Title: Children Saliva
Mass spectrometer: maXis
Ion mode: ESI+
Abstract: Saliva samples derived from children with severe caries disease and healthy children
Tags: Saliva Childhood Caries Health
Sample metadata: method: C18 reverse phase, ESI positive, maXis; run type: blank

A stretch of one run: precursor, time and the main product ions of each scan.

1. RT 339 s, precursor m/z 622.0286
mz[226.0339] = 3.76
mz[226.9093] = 4.46
mz[228.9099] = 6.59
mz[229.9324] = 7.47
mz[290.9253] = 7.29
mz[391.9732] = 5.26
mz[413.9557] = 3.58
mz[495.8282] = 3.76
mz[540.0079] = 11.27
mz[622.0311] = 100.00

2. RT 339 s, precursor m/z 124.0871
mz[99.5318] = 19.74
mz[124.0864] = 100.00

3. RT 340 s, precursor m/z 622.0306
mz[226.9112] = 3.49
mz[243.9422] = 3.63
mz[287.9459] = 3.77
mz[323.1922] = 3.58
mz[334.9377] = 3.63
mz[394.9544] = 4.39
mz[540.0054] = 18.01
mz[541.0066] = 3.87
mz[558.0261] = 7.40
mz[622.0268] = 100.00

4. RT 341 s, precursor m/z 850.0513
mz[411.9459] = 25.42
mz[489.9416] = 23.13
mz[537.5477] = 24.43
mz[564.0043] = 26.39
mz[593.0583] = 22.80
mz[675.9487] = 26.39
mz[675.9802] = 28.66
mz[786.5454] = 30.30
mz[807.9902] = 100.00
mz[809.0106] = 28.98

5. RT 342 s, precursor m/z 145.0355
mz[104.0099] = 16.37
mz[121.9646] = 19.95
mz[122.0167] = 100.00
mz[125.9848] = 11.51

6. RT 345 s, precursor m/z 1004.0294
mz[313.1979] = 23.86
mz[361.2031] = 15.00
mz[402.8385] = 13.64
mz[729.3513] = 22.28
mz[800.9614] = 21.13
mz[894.9036] = 14.09
mz[943.9974] = 100.00
mz[945.0062] = 40.92
mz[945.8770] = 16.59
mz[967.9180] = 19.54

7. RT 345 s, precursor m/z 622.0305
mz[227.9276] = 6.15
mz[246.9194] = 5.69
mz[248.1073] = 6.53
mz[267.9408] = 10.07
mz[354.9440] = 6.61
mz[393.9685] = 15.99
mz[455.9831] = 9.53
mz[540.0039] = 15.76
mz[562.0778] = 6.38
mz[622.0277] = 100.00

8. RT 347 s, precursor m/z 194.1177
mz[171.4494] = 100.00

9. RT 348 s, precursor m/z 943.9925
mz[197.0920] = 16.05
mz[228.1203] = 17.90
mz[520.9091] = 12.73
mz[651.8826] = 12.92
mz[818.7183] = 12.18
mz[834.9688] = 11.62
mz[853.9852] = 10.15
mz[864.0256] = 14.03
mz[919.9684] = 11.07
mz[943.9995] = 100.00

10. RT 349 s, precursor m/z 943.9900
mz[150.0150] = 11.70
mz[256.9623] = 8.66
mz[451.8514] = 13.38
mz[531.0095] = 10.33
mz[531.1973] = 11.25
mz[596.0069] = 14.59
mz[653.0975] = 14.89
mz[729.1381] = 8.21
mz[904.4185] = 9.12
mz[943.9943] = 100.00

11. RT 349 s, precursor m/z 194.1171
mz[115.0908] = 17.10
mz[115.9988] = 14.71
mz[131.9497] = 12.93
mz[135.0453] = 16.10
mz[135.0721] = 9.94
mz[152.1286] = 22.86
mz[170.9848] = 13.92
mz[194.1149] = 100.00

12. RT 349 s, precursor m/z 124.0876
mz[84.9623] = 19.49
mz[114.9790] = 19.49
mz[124.0880] = 100.00

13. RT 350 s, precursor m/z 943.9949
mz[208.0985] = 14.26
mz[342.8290] = 15.75
mz[386.8499] = 14.69
mz[429.8958] = 14.47
mz[549.0737] = 15.53
mz[618.9982] = 18.73
mz[749.3412] = 17.02
mz[812.7954] = 14.47
mz[846.0700] = 16.17
mz[943.9979] = 100.00

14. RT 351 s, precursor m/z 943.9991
mz[173.0791] = 11.46
mz[206.1423] = 8.67
mz[226.1030] = 11.77
mz[265.1803] = 9.44
mz[294.9093] = 10.06
mz[499.3232] = 11.15
mz[761.5234] = 10.06
mz[769.8254] = 10.22
mz[863.2704] = 14.39
mz[943.9954] = 100.00

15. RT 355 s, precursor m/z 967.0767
mz[219.1343] = 7.28
mz[228.1163] = 10.71
mz[399.2599] = 8.18
mz[419.0675] = 8.39
mz[429.9854] = 7.28
mz[545.9640] = 7.17
mz[585.2522] = 7.98
mz[790.0088] = 8.39
mz[922.0153] = 100.00
mz[923.0048] = 20.40

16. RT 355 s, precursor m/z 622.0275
mz[244.9259] = 6.05
mz[270.9225] = 4.55
mz[479.0007] = 4.82
mz[497.9544] = 4.93
mz[540.0035] = 12.04
mz[540.9994] = 6.48
mz[558.0279] = 6.96
mz[576.0026] = 4.71
mz[584.3494] = 5.25
mz[622.0266] = 100.00

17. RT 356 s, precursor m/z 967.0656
mz[274.8846] = 12.57
mz[415.9353] = 12.74
mz[429.2236] = 18.85
mz[565.9623] = 12.57
mz[677.9711] = 19.57
mz[703.6023] = 15.08
mz[789.9885] = 50.83
mz[921.5690] = 14.18
mz[922.0087] = 100.00
mz[923.0203] = 24.06

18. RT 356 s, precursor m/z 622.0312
mz[268.9273] = 5.55
mz[351.9585] = 6.36
mz[369.9489] = 6.47
mz[413.9785] = 5.55
mz[477.9828] = 9.97
mz[540.0009] = 14.78
mz[556.1409] = 5.73
mz[557.9893] = 6.41
mz[558.0147] = 5.84
mz[622.0279] = 100.00

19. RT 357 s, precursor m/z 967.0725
mz[339.9435] = 9.00
mz[342.2021] = 9.23
mz[471.8549] = 8.43
mz[487.0000] = 8.89
mz[706.0724] = 8.89
mz[776.5375] = 9.80
mz[922.0009] = 100.00
mz[923.0312] = 36.11
mz[923.9855] = 9.56
mz[928.7101] = 10.02

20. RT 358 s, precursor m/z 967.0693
mz[335.9413] = 12.50
mz[433.9430] = 12.16
mz[445.7946] = 11.30
mz[609.0787] = 12.84
mz[677.9688] = 14.21
mz[869.0022] = 14.21
mz[874.0604] = 12.84
mz[893.1152] = 11.82
mz[922.0124] = 100.00
mz[922.9996] = 33.40

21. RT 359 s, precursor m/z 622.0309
mz[212.9140] = 6.81
mz[226.9840] = 5.04
mz[288.8992] = 7.18
mz[331.9512] = 10.02
mz[373.1447] = 5.48
mz[414.8466] = 5.10
mz[457.9691] = 7.06
mz[540.0103] = 12.29
mz[558.0193] = 7.12
mz[622.0296] = 100.00

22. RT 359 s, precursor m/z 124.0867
mz[123.0941] = 28.32
mz[124.0490] = 32.37
mz[124.0865] = 100.00
mz[124.1317] = 4.05

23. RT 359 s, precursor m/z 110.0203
mz[99.0152] = 37.84
mz[100.9503] = 22.40
mz[101.8768] = 6.56
mz[110.0187] = 100.00

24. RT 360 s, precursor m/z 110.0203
mz[87.0061] = 41.87
mz[98.0138] = 32.47
mz[99.9502] = 46.14
mz[110.0215] = 100.00

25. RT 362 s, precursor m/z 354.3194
mz[117.0689] = 80.71
mz[156.0189] = 50.00
mz[164.0745] = 90.33
mz[262.7762] = 46.48
mz[310.0182] = 64.01
mz[313.1885] = 43.85
mz[331.2840] = 59.67
mz[331.3108] = 100.00
mz[332.3060] = 37.72
mz[354.3205] = 37.72

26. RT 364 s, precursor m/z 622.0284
mz[168.0016] = 4.91
mz[269.9305] = 7.68
mz[309.9539] = 7.45
mz[353.1330] = 4.56
mz[361.1876] = 5.78
mz[441.9162] = 5.55
mz[475.9939] = 6.99
mz[478.0016] = 6.01
mz[540.0006] = 10.40
mz[622.0297] = 100.00

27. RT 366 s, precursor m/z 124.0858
mz[82.0731] = 12.63
mz[115.9448] = 13.07
mz[124.0869] = 100.00

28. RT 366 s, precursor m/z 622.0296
mz[267.9414] = 7.03
mz[269.9340] = 7.16
mz[330.9567] = 6.16
mz[351.9749] = 8.30
mz[393.9736] = 10.91
mz[477.9950] = 9.70
mz[539.9988] = 8.30
mz[541.0247] = 9.50
mz[585.6945] = 6.29
mz[622.0336] = 100.00

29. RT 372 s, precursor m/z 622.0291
mz[186.9644] = 6.55
mz[269.9426] = 9.82
mz[292.9497] = 5.84
mz[331.9551] = 5.33
mz[352.9435] = 7.76
mz[393.9760] = 11.36
mz[416.9662] = 5.07
mz[540.0118] = 6.81
mz[552.0715] = 4.94
mz[622.0308] = 100.00

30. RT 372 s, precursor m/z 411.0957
mz[227.1106] = 13.15
mz[246.8895] = 10.98
mz[264.2894] = 14.64
mz[269.9492] = 19.63
mz[313.1945] = 18.14
mz[317.2039] = 10.98
mz[339.7894] = 17.80
mz[354.8835] = 13.65
mz[370.0738] = 15.14
mz[411.0911] = 100.00
